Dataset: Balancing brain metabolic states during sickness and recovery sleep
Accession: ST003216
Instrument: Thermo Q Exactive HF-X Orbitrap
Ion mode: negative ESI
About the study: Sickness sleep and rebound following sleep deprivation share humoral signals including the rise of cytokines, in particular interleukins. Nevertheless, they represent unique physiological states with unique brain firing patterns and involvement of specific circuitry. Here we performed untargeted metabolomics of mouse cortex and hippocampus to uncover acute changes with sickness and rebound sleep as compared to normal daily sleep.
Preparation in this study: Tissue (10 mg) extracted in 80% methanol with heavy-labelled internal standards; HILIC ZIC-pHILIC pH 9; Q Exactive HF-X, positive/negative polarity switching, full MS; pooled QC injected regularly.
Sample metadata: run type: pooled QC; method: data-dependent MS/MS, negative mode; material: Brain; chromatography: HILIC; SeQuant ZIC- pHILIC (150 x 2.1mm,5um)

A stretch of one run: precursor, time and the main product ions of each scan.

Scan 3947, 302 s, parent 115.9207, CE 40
99.9257; 1.00
115.9207; 0.16

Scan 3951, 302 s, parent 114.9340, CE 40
71.0500; 0.04
97.9313; 0.21
114.9342; 1.00

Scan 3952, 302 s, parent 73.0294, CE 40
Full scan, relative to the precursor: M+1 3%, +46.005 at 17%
72.9930; 0.03
73.0294; 1.00

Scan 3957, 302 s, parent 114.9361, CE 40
71.0135; 0.01
71.0502; 0.03
97.0294; 0.01
97.9313; 0.21
114.9342; 1.00

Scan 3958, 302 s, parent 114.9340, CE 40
71.0138; 0.01
71.0502; 0.03
97.9312; 0.21
99.9257; 0.01
114.9342; 1.00

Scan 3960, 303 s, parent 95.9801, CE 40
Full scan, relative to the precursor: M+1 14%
76.9703; 0.01
77.9695; 1.00
78.9586; 0.04
95.9801; 0.40

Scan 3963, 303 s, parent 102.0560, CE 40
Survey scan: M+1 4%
59.0247; 0.22
73.0294; 0.66
102.0558; 1.00

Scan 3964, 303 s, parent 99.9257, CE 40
57.9412; 0.01
58.0296; 0.10
99.9258; 1.00

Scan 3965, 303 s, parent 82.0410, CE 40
51.7679; 0.24
52.0194; 0.24
74.5656; 0.30
82.0410; 1.00

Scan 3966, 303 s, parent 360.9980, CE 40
99.9255; 0.15
116.9285; 1.00
162.1535; 0.05
200.8584; 0.15
228.7467; 0.08
282.7770; 0.05
304.2840; 0.07

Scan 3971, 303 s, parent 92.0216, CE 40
59.9669; 0.05
60.9667; 0.07
65.0143; 0.11
74.9907; 0.25
75.9902; 1.00
75.9942; 0.14

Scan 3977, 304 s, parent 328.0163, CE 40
78.9590; 0.29
96.9694; 0.01
99.9256; 0.02
107.0363; 0.03
116.9284; 0.34
134.0471; 1.00
134.9852; 0.01

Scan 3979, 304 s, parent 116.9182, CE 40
99.9257; 1.00

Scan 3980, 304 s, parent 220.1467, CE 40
55.0441; 0.01
116.9287; 0.01
133.0658; 0.01
148.0536; 0.07
177.1276; 0.01
202.8497; 0.01
205.1235; 0.26
220.1466; 1.00

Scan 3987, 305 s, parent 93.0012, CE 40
65.0395; 0.36
73.0114; 0.43
74.9907; 1.00
76.9876; 0.65
93.0015; 0.39

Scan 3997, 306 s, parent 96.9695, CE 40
69.0342; 0.02
76.9698; 0.06
78.9587; 1.00
78.9665; 0.61
94.9805; 0.02
96.9692; 0.17

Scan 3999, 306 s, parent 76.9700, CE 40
59.9672; 0.02
59.9851; 0.04
76.9700; 1.00

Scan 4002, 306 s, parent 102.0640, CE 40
59.0249; 0.88
61.9271; 0.07
73.0294; 0.82
102.0639; 1.00

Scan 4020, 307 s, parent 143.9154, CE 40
54.0572; 0.02
82.0296; 0.07
99.9257; 1.00
126.0194; 0.03
143.9155; 0.11

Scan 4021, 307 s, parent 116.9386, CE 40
99.9257; 1.00

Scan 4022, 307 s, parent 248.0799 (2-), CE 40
53.8351; 0.03
55.3334; 0.03
79.9572; 0.06
82.6229; 0.03
94.4413; 0.04
96.0111; 0.03
176.9939; 0.10
184.0016; 0.87
184.5040; 0.10
233.6929; 0.04
248.0801; 1.00
361.3302; 0.04
425.6219; 0.04

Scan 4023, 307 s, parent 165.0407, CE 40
72.0090; 0.23
73.0122; 0.06
74.9906; 0.08
79.9573; 0.79
80.9649; 0.04
91.0219; 0.05
91.0550; 0.02
92.0587; 0.02
93.0010; 0.04
93.0345; 0.04
104.0587; 0.04
121.0295; 0.46
147.0451; 0.03
147.8933; 0.07
148.0484; 0.92
149.0094; 1.00
150.0319; 0.03
165.0414; 0.19

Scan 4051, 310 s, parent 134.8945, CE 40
65.0144; 0.05
69.0346; 0.02
87.0450; 0.03
92.0253; 1.00
99.9253; 0.01
107.0364; 0.01
107.0502; 0.01
133.0158; 0.03
134.8947; 0.25

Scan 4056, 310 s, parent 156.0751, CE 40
78.9592; 0.16
84.9044; 0.16
115.9205; 0.24
116.9285; 0.24
134.0235; 0.32
139.8917; 0.54
156.0752; 1.00

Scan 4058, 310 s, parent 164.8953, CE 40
72.0090; 0.22
73.0125; 0.06
74.9909; 0.07
91.0218; 0.02
92.0586; 0.03
93.0013; 0.02
93.0344; 0.03
104.0587; 0.03
121.0294; 0.38
123.0559; 0.02
136.0155; 0.01
137.0244; 0.03
147.0448; 0.04
147.8926; 0.07
148.0485; 0.95
149.0094; 0.84
150.0322; 0.02
164.8954; 1.00

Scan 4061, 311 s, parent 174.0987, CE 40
64.0714; 0.01
75.0128; 0.34
98.0787; 0.04
109.1156; 0.01
111.0821; 0.16
156.0753; 1.00
156.9451; 0.01
174.0989; 0.75

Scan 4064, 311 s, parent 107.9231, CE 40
65.0141; 0.03
76.9292; 0.03
99.9257; 1.00
100.9262; 0.12

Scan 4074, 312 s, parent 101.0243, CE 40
100.9259; 0.03
100.9327; 0.03
101.0242; 0.02
101.0607; 1.00

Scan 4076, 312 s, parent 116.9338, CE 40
99.9257; 1.00
100.9259; 0.02

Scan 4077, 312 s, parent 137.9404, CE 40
80.0265; 0.02
91.0186; 0.03
92.0262; 0.02
108.0216; 1.00
111.9373; 0.29
137.9406; 0.13

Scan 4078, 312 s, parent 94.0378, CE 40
66.0347; 0.09
75.9900; 0.02
76.9700; 1.00
78.9730; 0.02
94.0379; 0.99

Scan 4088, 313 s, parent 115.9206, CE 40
99.9257; 1.00
115.9206; 0.31

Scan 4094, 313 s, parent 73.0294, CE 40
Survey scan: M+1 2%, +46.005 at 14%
72.9929; 0.02
73.0294; 1.00

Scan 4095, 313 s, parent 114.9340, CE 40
65.0705; 0.01
71.0502; 0.05
73.0335; 0.01
85.0662; 0.01
97.9312; 0.22
114.9342; 1.00

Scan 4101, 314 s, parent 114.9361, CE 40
71.0136; 0.01
71.0502; 0.04
97.9312; 0.21
114.9342; 1.00

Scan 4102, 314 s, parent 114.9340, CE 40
71.0137; 0.01
71.0502; 0.05
97.9312; 0.22
99.9259; 0.01
114.9342; 1.00

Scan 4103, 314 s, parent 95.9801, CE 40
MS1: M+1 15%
76.9699; 0.01
77.9695; 1.00
78.9591; 0.02
78.9668; 0.01
95.9801; 0.44

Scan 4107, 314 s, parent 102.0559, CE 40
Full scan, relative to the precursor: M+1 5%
73.0294; 0.55
102.0559; 1.00

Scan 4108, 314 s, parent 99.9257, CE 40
58.0296; 0.11
99.9257; 1.00

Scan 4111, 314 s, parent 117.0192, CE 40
99.9257; 1.00

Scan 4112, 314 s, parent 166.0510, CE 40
68.9957; 0.02
79.9573; 0.54
80.9651; 0.03
150.0093; 0.01
166.0543; 1.00

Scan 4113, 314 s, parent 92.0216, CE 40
59.9670; 0.07
60.9667; 0.07
74.9907; 0.31
75.9902; 1.00
75.9942; 0.14
92.0211; 0.13

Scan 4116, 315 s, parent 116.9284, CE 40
57.4621; 0.02
62.2892; 0.02
69.0895; 0.01
100.9258; 1.00
101.9236; 0.01

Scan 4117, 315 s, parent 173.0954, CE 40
59.0134; 0.02
71.0136; 0.04
74.0093; 0.05
74.0156; 0.04
75.0127; 0.34
97.0752; 0.02
98.0780; 0.02
99.0085; 0.02
101.0718; 0.03
110.0785; 0.06
111.0815; 0.06
129.0553; 0.03
134.0227; 0.03
142.9977; 0.02
154.9473; 0.18
155.0719; 1.00
156.0752; 0.49
173.0954; 0.72

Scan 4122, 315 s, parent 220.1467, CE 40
55.0361; 0.01
55.0387; 0.01
134.0685; 0.01
148.0529; 0.06
202.8496; 0.02
205.1234; 0.25
220.1469; 1.00

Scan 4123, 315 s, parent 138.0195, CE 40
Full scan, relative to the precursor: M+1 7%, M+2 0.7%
51.9114; 0.08
78.9588; 0.39
94.9902; 0.35
109.0249; 1.00
112.9378; 0.15
113.9353; 0.19
115.9206; 0.58

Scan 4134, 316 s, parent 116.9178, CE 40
99.9257; 1.00

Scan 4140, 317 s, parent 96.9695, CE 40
69.0343; 0.02
76.9699; 0.04
78.9587; 1.00
78.9666; 0.50
94.9806; 0.02
96.9693; 0.18

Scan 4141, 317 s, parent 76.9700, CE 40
59.9672; 0.02
59.9851; 0.04
61.9638; 0.01
76.9700; 1.00

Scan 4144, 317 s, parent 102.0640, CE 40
59.0249; 0.10
73.0294; 0.97
102.0641; 1.00

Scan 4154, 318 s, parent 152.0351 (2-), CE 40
52.0187; 0.02
56.2301; 0.01
62.4303; 0.01
68.1306; 0.02
69.4213; 0.01
82.3506; 0.01
110.5691; 0.02
122.0374; 0.25
135.0323; 0.01
137.0195; 0.05
152.0349; 1.00
159.4035; 0.01
163.9075; 0.02
187.5053; 0.02
217.3418; 0.01
229.9730; 0.03
229.9974; 0.03
304.2990; 0.01

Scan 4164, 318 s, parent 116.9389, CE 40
99.9257; 1.00

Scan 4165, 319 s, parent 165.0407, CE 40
72.0091; 0.15
73.0122; 0.04
74.9907; 0.08
79.9573; 1.00
80.9651; 0.08
91.0219; 0.04
92.0582; 0.02
93.0012; 0.03
93.0342; 0.03
104.0583; 0.03
121.0295; 0.42
137.0243; 0.02
147.0451; 0.04
147.8923; 0.08
148.0485; 0.62
149.0095; 0.89
150.0320; 0.02
165.0412; 0.23

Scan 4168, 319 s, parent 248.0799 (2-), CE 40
61.4304; 0.03
72.1418; 0.03
79.9572; 0.05
176.9940; 0.10
177.4962; 0.04
184.0019; 0.79
184.5042; 0.05
229.4491; 0.09
229.4751; 0.07
248.0801; 1.00
304.2835; 0.05

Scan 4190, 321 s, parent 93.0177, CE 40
65.0395; 0.23
73.0114; 0.42
74.9907; 1.00
76.9875; 0.71

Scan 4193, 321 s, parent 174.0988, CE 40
75.0127; 0.30
98.0785; 0.04
111.0820; 0.12
155.0717; 0.02
156.0752; 1.00
156.9457; 0.02
168.7982; 0.01
174.0988; 0.74

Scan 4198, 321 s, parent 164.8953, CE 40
61.9082; 0.01
72.0091; 0.07
73.0120; 0.03
74.9905; 0.07
91.0219; 0.02
93.0010; 0.03
93.0344; 0.03
98.0729; 0.01
104.0579; 0.01
121.0294; 0.37
137.0237; 0.02
147.0455; 0.02
147.8925; 0.07
148.0484; 0.36
149.0094; 0.80
164.8954; 1.00

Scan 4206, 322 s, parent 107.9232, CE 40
99.9257; 1.00
100.9258; 0.10

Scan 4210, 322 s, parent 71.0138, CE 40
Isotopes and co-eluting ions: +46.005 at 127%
53.0030; 0.08
71.0138; 1.00

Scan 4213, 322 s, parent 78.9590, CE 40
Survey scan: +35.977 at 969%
78.9188; 0.13
78.9590; 1.00

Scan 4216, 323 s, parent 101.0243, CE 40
57.0343; 0.69
101.0243; 1.00

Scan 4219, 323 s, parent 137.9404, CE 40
80.0268; 0.02
91.0188; 0.03
92.0266; 0.03
108.0216; 1.00
111.9374; 0.27
137.9406; 0.14

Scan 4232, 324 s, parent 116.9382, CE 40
99.9257; 1.00

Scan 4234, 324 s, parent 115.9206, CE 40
74.0249; 0.01
99.9257; 1.00
115.9207; 0.21

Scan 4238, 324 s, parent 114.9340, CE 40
55.9471; 0.01
71.0500; 0.03
97.0290; 0.01
97.9312; 0.21
103.0288; 0.01
114.9341; 1.00

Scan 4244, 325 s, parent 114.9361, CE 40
71.0137; 0.01
71.0502; 0.04
97.0295; 0.01
97.9313; 0.21
114.9342; 1.00

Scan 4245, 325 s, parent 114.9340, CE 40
71.0138; 0.01
71.0502; 0.04
97.0293; 0.01
97.9313; 0.22
114.9342; 1.00

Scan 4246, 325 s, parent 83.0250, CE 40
55.0187; 0.24
83.0250; 1.00

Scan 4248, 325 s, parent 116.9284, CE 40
62.2888; 0.02
94.9254; 0.01
100.9258; 1.00
101.9241; 0.03

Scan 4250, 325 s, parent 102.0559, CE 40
73.0294; 0.50
102.0557; 1.00

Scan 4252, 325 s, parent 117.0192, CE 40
99.9257; 1.00

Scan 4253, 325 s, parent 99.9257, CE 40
58.0296; 0.10
72.9934; 0.02
99.9257; 1.00

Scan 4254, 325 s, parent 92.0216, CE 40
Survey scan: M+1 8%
59.9668; 0.05
60.9666; 0.06
65.0142; 0.12
74.9907; 0.24
75.9901; 1.00
75.9942; 0.16
92.0209; 0.14
92.0255; 0.15

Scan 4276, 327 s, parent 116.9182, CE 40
99.9257; 1.00
